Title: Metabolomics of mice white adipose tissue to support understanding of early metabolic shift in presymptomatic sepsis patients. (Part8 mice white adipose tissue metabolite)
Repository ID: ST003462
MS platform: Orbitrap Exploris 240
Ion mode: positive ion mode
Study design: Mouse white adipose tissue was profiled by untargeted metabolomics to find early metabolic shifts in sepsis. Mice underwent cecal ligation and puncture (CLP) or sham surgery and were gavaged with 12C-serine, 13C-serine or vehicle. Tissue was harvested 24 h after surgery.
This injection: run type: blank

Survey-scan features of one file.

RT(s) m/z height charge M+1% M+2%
516 293.210 5.8e4 - - -
517 241.216 1.7e5 - - -
517 89.071 7.4e4 - - -
518 703.508 1.5e5 2 68 -
518 543.340 9.9e4 - - -
518 399.235 9.8e4 - - -
518 143.070 7.6e4 - - -
518 241.142 5.7e4 - - -
518 281.912 7.7e4 - - -
518 438.379 7.4e4 - - -
518 185.154 6.9e4 - - -
518 127.075 6.5e4 - - -
518 221.154 6.4e4 - - -
519 247.167 1.6e5 - - -
519 298.207 9.4e4 - - -
519 139.112 7.9e4 - - -
520 255.123 1.7e5 - - -
520 337.246 1.5e5 - - -
520 73.066 1.5e5 - - -
520 146.974 9.4e4 - - -
520 415.211 8.9e4 - - -
520 341.243 8.2e4 - - -
520 285.298 7.9e4 - - -
520 149.961 7.4e4 - - -
520 125.032 7.1e4 - - -
520 503.822 6.9e4 - - -
520 101.060 3.9e5 - - -
520 323.221 1.4e5 - - -
520 233.190 9.7e4 - - -
520 193.143 9.2e4 - - -
520 123.092 8.9e4 - - -
520 213.160 6.9e4 - - -
520 144.066 6.9e4 - - -
520 123.055 6.5e4 - - -
520 323.916 6.5e4 - - -
520 195.101 5.9e4 - - -
521 316.321 2.0e5 - - -
521 298.877 1.4e5 - - -
521 654.259 1.1e5 - - -
521 281.138 7.9e4 - - -
